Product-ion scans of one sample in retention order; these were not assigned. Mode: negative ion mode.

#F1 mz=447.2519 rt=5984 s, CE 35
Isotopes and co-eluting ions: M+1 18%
++++ 50-100%: 280.3370
+++ 20-50%: 279.2586
+ 0-5%: 431.3567

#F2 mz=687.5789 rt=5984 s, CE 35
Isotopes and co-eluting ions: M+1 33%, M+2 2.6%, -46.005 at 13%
++++ 50-100%: 642.7393
++ 5-20%: 627.2304,642.0599
+ 0-5%: 462.5580,552.7477,620.7584,628.1679,644.1072,668.0101,670.2249,672.6716

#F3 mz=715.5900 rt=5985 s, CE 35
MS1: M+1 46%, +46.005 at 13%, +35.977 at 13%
++++ 50-100%: 461.4318,699.6749
+ 0-5%: 697.3081

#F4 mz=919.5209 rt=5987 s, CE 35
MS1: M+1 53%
++++ 50-100%: 774.4837
+++ 20-50%: 773.5897
++ 5-20%: 488.3900,505.3730,506.3141
+ 0-5%: 413.3198,414.4083,431.3682,432.4371,487.4341,756.6190

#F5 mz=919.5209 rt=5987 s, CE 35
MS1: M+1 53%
++++ 50-100%: 775.5074
+++ 20-50%: 774.5078
++ 5-20%: 487.2771,488.3734,505.3541,506.4421,507.3068,757.5516,773.5314
+ 0-5%: 415.1229,431.3980,432.4490,489.3286,903.5326

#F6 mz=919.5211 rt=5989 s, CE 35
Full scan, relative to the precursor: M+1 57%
++++ 50-100%: 775.4946
+++ 20-50%: 774.7784
++ 5-20%: 414.4153,432.4273,488.3109,505.3244,506.4286,507.4007,773.9344
+ 0-5%: 431.3162,433.2061,487.3806,489.2382,756.8607,757.5597,905.8040

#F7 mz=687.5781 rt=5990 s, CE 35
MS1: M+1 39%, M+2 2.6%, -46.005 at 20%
++++ 50-100%: 642.6303
++ 5-20%: 641.4819,643.5093,670.4420,671.9671
+ 0-5%: 570.1017,574.2244,606.3607,626.2984,644.3120,647.6791,669.0747,671.2283

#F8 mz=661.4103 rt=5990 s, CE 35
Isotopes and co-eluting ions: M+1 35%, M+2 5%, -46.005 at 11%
++++ 50-100%: 616.4076
+++ 20-50%: 598.3168,617.7254,618.5997,643.4262
++ 5-20%: 374.4466,376.2000,388.3730,393.2252,502.9157,522.2486,539.9476,558.3347,591.0057,593.8970,599.7716,604.3904,615.4590,623.4540,626.2568,644.7521,645.9195
+ 0-5%: 231.0142,292.9306,343.0422,434.1908,451.5231,477.9438,482.4045,505.7422,557.4383,559.7147,572.3207,602.5101,622.0873,634.6498

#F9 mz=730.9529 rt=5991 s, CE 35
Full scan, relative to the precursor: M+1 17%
++++ 50-100%: 330.8984,684.5723,711.1183,713.5186,714.3455
+++ 20-50%: 281.0909,381.0103,431.2601,480.9402,496.4500,508.0954,556.5873,648.9684,654.0099,694.6216,712.4286
++ 5-20%: 279.3441,329.1315,358.1060,396.2569,448.4854,469.5529,479.0905,513.4423,519.6987,530.9504,581.0742,626.9550,629.5582,663.4040,669.8172,677.6528,682.3412,695.6166,697.9409,702.4518

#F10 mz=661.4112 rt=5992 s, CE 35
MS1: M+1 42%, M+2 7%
++++ 50-100%: 616.0119,617.6339,643.3084
+++ 20-50%: 398.8231,558.0566,572.5844,580.3687,598.2144,618.6682,644.5966
++ 5-20%: 233.0776,269.1976,395.7411,447.3708,487.4771,512.9415,540.3380,544.1353,549.8403,560.1736,561.9402,563.8477,574.8647,578.1791,594.5273,599.5977,600.4667,603.5727,614.3178,616.6167,619.5510,625.9737,626.6359,645.7238,646.4294,647.7109

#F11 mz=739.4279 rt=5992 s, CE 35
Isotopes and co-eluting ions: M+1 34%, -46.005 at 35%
++++ 50-100%: 693.3170
++ 5-20%: 567.2137,678.8339,720.6566,721.6373
+ 0-5%: 459.2386,548.3682,664.7708,673.9673,676.9167,679.7279,694.8112,695.7026,703.3755,704.8845

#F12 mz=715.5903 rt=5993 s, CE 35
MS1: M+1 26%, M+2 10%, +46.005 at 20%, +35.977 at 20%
++++ 50-100%: 461.3226,699.6126
++ 5-20%: 698.9114
+ 0-5%: 669.5394,679.4028

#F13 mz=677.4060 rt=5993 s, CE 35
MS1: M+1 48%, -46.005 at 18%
++++ 50-100%: 615.6586,659.6880
+++ 20-50%: 616.5811,632.1635,633.2569,633.9118,660.6580
++ 5-20%: 393.1554,475.6638,521.4472,538.2474,563.7418,597.6938,614.3932,617.7430,618.4713,619.1708,634.7352,635.6014,637.8427,641.5773,642.7223
+ 0-5%: 209.0167,422.3953,520.5482,545.2258,547.7015,570.7206,581.6737,591.6562,604.3094,609.6052,620.0799,620.7702,631.5384,663.3800

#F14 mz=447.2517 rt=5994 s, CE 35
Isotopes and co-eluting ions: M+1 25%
++++ 50-100%: 279.2335

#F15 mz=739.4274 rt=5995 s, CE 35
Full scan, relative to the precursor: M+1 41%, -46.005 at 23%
++++ 50-100%: 693.2176
+ 0-5%: 459.3432,635.3198,679.4357,694.7629,720.5347,721.5174

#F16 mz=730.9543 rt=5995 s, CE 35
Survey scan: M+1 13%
++++ 50-100%: 481.0454,531.2081,712.4630,713.6506
+++ 20-50%: 219.0493,241.2853,269.1571,281.0770,330.9752,381.3040,430.9120,477.9715,684.0728,687.9472,695.3005,711.0730
++ 5-20%: 343.3239,358.4385,369.1260,399.9899,476.3965,499.1155,546.7089,551.2495,553.4869,604.3110,632.9838,643.8204,644.9423,649.5642,666.4927,671.2845,676.1922,684.6874,687.0901,704.4633

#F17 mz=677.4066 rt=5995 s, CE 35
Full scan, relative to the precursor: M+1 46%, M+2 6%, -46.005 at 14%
++++ 50-100%: 615.5471,659.7843
+++ 20-50%: 616.6736,632.4832,633.6704,659.1707,660.7637
++ 5-20%: 481.4663,518.0511,538.3412,556.1812,573.8671,577.5825,591.6823,614.0065,617.7051,619.5516,631.7824,634.7093,641.7731,642.6722,657.9726
+ 0-5%: 420.8863,432.1953,435.8287,462.1135,545.1660,550.6862,556.9135,558.1852,579.6870,580.6180,603.4744,638.4382,647.3748,657.2960

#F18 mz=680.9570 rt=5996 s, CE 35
++++ 50-100%: 662.6835
+++ 20-50%: 620.0889,636.2426
++ 5-20%: 219.1447,251.0766,253.2204,277.0320,278.9814,281.0847,368.9985,381.0820,431.0253,447.5013,449.3275,493.2540,550.3891,557.5632,563.4890,564.5139,590.5472,601.4193,605.1689,615.8936,618.9103,620.8998,622.2797,634.2059,637.6226,644.5090,646.7355,652.8730,660.9361,663.7775
+ 0-5%: 410.3494,509.5928,559.3535

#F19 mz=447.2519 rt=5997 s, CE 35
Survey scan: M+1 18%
++++ 50-100%: 279.2574

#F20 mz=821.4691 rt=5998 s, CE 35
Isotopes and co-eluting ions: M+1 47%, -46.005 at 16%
++++ 50-100%: 289.2882,775.2797,803.8029
+++ 20-50%: 249.0843,307.1686,431.2236,479.4313,490.5291,525.0359,756.7958,759.5735,760.5932,761.5853,802.7753
++ 5-20%: 335.1456,423.4758,491.4905,505.3289,507.1178,525.6928,531.2245,541.4757,566.5178,577.4769,587.5411,619.7325,633.7081,677.4736,720.0480,732.9706,749.7897,757.5637,763.7288,767.9423,780.7769,785.9161

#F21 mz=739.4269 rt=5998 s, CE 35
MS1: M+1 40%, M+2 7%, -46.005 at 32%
++++ 50-100%: 694.4088
+++ 20-50%: 693.7731
++ 5-20%: 677.4708,706.5674,721.4915,722.4269
+ 0-5%: 376.1213,436.2870,459.4536,504.3732,554.4070,663.6677,665.1519,679.7108,690.3487,695.8776,703.5255,704.5261,709.6377

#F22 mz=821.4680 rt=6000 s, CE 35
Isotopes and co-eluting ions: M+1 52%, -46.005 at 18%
++++ 50-100%: 289.2962,757.1085,775.1682,802.7992,803.7960
+++ 20-50%: 249.2230,524.9775
++ 5-20%: 251.0697,271.1860,307.2401,369.1774,485.0867,490.4954,497.0950,507.4813,513.4590,515.1779,525.7156,563.3503,606.0923,617.4771,619.6614,663.6652,675.5922,694.6328,701.3367,705.0108,712.9857,715.0289,718.8276,723.9108,736.5764,760.8698,761.9692,781.3776,801.1126

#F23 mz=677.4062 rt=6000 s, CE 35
++++ 50-100%: 631.3218,659.4857
+++ 20-50%: 555.1723,613.1890,615.8055,633.6147
++ 5-20%: 573.4616,591.4117,605.6409,614.6055,617.5669,632.5688,656.9559,658.3254
+ 0-5%: 317.0351,378.8897,419.3796,440.5258,473.5711,479.7357,490.5725,497.2521,517.8793,534.4734,537.1505,549.5424,585.4034,587.9903,593.1327,595.4321,603.0549,618.1734,619.6091,627.3467,641.6126,660.4026

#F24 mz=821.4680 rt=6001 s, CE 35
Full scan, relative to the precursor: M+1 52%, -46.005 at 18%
++++ 50-100%: 776.2065,804.3986
++ 5-20%: 250.2424,271.7360,289.2037,290.1288,307.1656,308.2903,508.1648,526.4149,633.7006,634.9437,676.1078,678.2026,716.6483,726.4359,731.8572,732.6414,734.4399,758.3293,761.5546,762.2910,775.1865,777.6772,779.5208,782.1067,784.8004,786.1269,786.9958,788.1302,788.9610,791.8856,802.1025,805.1423
+ 0-5%: 298.1390,543.3488

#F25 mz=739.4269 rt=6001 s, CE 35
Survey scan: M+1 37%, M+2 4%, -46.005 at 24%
++++ 50-100%: 694.2286
++ 5-20%: 410.2859,680.1755,686.5517,693.3393,721.6658,722.5476
+ 0-5%: 469.2224,597.8141,605.2773,638.7089,655.4777,668.1349,678.7089,679.4550

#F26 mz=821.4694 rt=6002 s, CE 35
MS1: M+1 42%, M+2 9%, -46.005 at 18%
++++ 50-100%: 776.0082,803.7574
+++ 20-50%: 289.1452,290.2054,761.5672,776.7298,786.7889
++ 5-20%: 246.1630,249.0952,307.3168,308.3446,466.4369,490.3984,492.3379,494.7982,508.1838,546.0823,591.3580,592.5673,639.9988,647.6747,662.7163,703.9081,716.7425,717.6345,721.9072,734.0676,743.9711,747.0353,757.6235,758.3325,759.8565,762.8524,763.6733,778.6481,791.5709

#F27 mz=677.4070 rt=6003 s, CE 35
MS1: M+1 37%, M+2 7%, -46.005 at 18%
++++ 50-100%: 631.2319,659.7358
+++ 20-50%: 555.2811,613.1861,615.7297,633.7484
++ 5-20%: 497.5717,513.5128,563.2865,608.7496,617.6340,619.5737,631.9514,633.0419,641.3062,659.0622
+ 0-5%: 313.3057,391.4786,443.2614,479.4799,493.0578,515.2968,522.9186,569.3668,572.6548,573.4216,577.4094,589.6821,597.5482,616.5660,618.3203,635.4148,645.4830,647.6266,661.6262,663.3807

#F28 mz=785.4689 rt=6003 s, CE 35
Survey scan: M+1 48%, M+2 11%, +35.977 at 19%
++++ 50-100%: 707.2485
+++ 20-50%: 741.5120,767.7720
++ 5-20%: 277.2426,279.2817,430.1991,482.5016,563.7017,627.6694,634.6982,697.4219,709.5187,724.8250,725.5466,727.2000,738.9460,739.7321,742.9615,749.4254,751.5315,755.3448,765.1547,767.0790,770.1600
+ 0-5%: 341.2513,345.3322,350.2034,395.4191,501.5046,511.5657,541.4168,549.7050,607.2693,625.4739,701.0168,710.3954

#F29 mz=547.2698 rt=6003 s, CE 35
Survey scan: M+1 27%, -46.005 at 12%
++++ 50-100%: 529.2691
++ 5-20%: 341.2348,351.3160,356.2875,357.2859,369.2827,405.2610,502.8517,503.4864
+ 0-5%: 179.1002,197.0469,226.9440,323.2469,339.3829,378.8788,431.4334,463.3105,485.5081,487.3316,501.4078,519.3403,527.5417

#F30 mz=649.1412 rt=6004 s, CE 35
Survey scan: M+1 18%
++++ 50-100%: 605.1063
+++ 20-50%: 587.6784,630.6257,631.5004
++ 5-20%: 337.1247,564.7758,589.5107,591.6535,603.5607,621.5234
+ 0-5%: 269.1114,292.0531,339.1997,344.3450,392.8613,395.2619,397.4165,403.2132,416.4853,439.2449,476.2190,484.7179,501.5490,521.1464,543.6367,545.0246,549.8715,561.5061,565.7690,577.1658,578.1159,579.6252,594.6129,611.7889,613.5943,619.3781

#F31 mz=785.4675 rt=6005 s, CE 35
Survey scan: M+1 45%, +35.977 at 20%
++++ 50-100%: 707.1411
++ 5-20%: 347.0515,549.7538,573.2999,623.6780,626.1490,682.2844,694.9138,701.4944,727.3846,740.8791,741.7441,756.9032,765.3685,766.9667,767.8049
+ 0-5%: 293.3033,299.3358,422.3573,453.4801,454.1729,517.8953,521.9533,557.3012,609.5677,653.1524,679.6202,680.9949,697.5767,705.0810,709.2531,729.6154,738.5311,739.5380,748.6918,770.2853

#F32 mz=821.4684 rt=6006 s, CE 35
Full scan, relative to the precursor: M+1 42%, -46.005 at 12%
++++ 50-100%: 776.6215,777.3677,805.7691
+++ 20-50%: 758.9998,761.4636,763.6816,779.0128,786.2026,787.5422,802.9886,804.7667
++ 5-20%: 249.2065,271.1981,290.1060,307.2289,467.2844,485.2000,507.3964,508.6857,526.2864,527.2740,561.3279,580.5474,617.1833,639.3387,649.7320,691.1404,709.4659,721.0552,726.0173,739.1766,745.7567,762.8320,765.6599,780.0019,782.8904

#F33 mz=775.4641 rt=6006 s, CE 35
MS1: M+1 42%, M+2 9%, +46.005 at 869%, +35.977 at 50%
++++ 50-100%: 289.2545,757.2420,759.6655
+++ 20-50%: 249.1607,495.6616,521.3304,525.2003,754.8998
++ 5-20%: 243.2613,253.1491,300.7319,307.1879,408.8362,477.3091,488.3154,489.4123,505.1363,506.6146,539.4095,543.1973,629.4394,643.4349,651.3360,677.5942,689.6559,707.4821,713.4113,715.8421,717.8856,728.8384,729.4763,730.8392,731.7548,756.0434,757.9692,758.7654

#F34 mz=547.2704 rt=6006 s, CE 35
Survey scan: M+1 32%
++++ 50-100%: 529.3901
+++ 20-50%: 357.3452
++ 5-20%: 323.2324,341.3026,356.2252,369.3369,503.4411,528.7329
+ 0-5%: 175.1240,179.1339,312.2103,338.8239,351.2516,379.0621,403.3807,405.2211,463.3431,467.3512,485.3079,487.3134,489.4558,501.4874,502.3587,519.2670

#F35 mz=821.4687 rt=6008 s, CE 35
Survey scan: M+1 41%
++++ 50-100%: 759.0891,777.4142,787.5125,805.0439,805.7299
+++ 20-50%: 289.2417,290.2925,526.3513,527.0822,719.0204,778.7161
++ 5-20%: 249.1021,307.2622,309.2964,365.3965,534.3189,535.7231,537.5717,545.5019,565.3627,637.7810,675.0297,703.2932,705.3306,719.8923,730.3757,732.7618,739.3924,743.1973,745.5945,762.5693,763.6018,764.3978,779.7382,796.1253,804.3176

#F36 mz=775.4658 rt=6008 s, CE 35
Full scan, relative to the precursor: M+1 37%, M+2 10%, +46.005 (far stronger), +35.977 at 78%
++++ 50-100%: 289.2566,543.3514,757.4029
+++ 20-50%: 307.2682,521.4817,525.1695,729.4199,731.6391,754.8750,759.5741,760.6926
++ 5-20%: 249.1112,253.1816,271.1111,414.4129,443.3341,485.0421,487.2649,495.5181,503.5899,505.2454,506.1951,507.3680,539.3760,613.4000,685.3687,687.3030,691.0572,728.4848,730.8134,737.5809,739.3354,745.5337,755.7563,756.7820,758.4240

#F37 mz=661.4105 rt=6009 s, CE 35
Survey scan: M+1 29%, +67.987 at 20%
++++ 50-100%: 615.1276,617.7678
+++ 20-50%: 617.0462,641.0964,643.6430
++ 5-20%: 254.0819,337.0350,349.1203,393.3985,423.3640,439.3793,457.3019,474.0117,530.8633,539.2695,553.2062,563.3041,587.4385,597.4274,599.4074,601.0981,607.3575,626.0190,642.3355,642.9880,645.3215,646.4304
+ 0-5%: 339.1602,408.3864,489.3116,514.4827,545.9418,563.9904,581.2050,593.5195,619.5035

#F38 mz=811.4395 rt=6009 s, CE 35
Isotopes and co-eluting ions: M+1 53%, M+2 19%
++++ 50-100%: 743.4225,775.3665
+++ 20-50%: 289.1747,750.8553,757.1920,764.5869,765.6519,766.6570,767.3979,791.0128,792.4667,793.6360,794.9523
++ 5-20%: 385.2119,479.1784,480.1085,488.4411,507.5480,520.9749,548.6931,556.3461,559.3096,564.3394,567.7547,623.5426,641.4211,674.7124,677.5091,692.5283,708.8544,712.6998,723.5975,731.8373,737.8196,782.9892,783.6381

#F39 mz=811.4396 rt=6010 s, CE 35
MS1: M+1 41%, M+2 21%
++++ 50-100%: 743.5208,793.4109
+++ 20-50%: 289.2052,307.2707,479.4232,775.1393,790.8185,792.3397
++ 5-20%: 249.1715,271.2975,299.0715,365.4019,438.4194,481.5576,487.4938,509.9578,562.2596,564.7028,579.0169,581.9165,593.1678,619.4975,643.2383,693.3793,709.3183,719.4518,725.0718,731.5334,737.4053,739.2563,750.5096,751.5664,753.8944,757.3390,764.9639,767.0022

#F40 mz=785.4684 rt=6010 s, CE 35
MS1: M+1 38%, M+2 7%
++++ 50-100%: 456.1644,708.3163,741.6808,768.3685
+++ 20-50%: 526.5755,712.0746,740.2361,767.0711
++ 5-20%: 333.7381,341.0156,348.6885,467.1266,485.2870,487.9567,498.4703,505.4008,514.6246,533.1164,562.6007,580.4479,610.2008,643.1696,657.6619,665.6306,670.3638,699.5417,707.5300,723.4803,725.2153,726.4719,727.3071,736.5587,742.5368,748.4973,750.0215,772.0042

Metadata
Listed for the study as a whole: Petroselinum crispum, blank sample
MS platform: LTQ-FT (Thermo Fisher Scientific)
Run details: organism: Petroselinum crispum; treatment: greenhouse grown; tissue: shoot; cultivar: Paramount
Title: LC-MS analysis of parsley
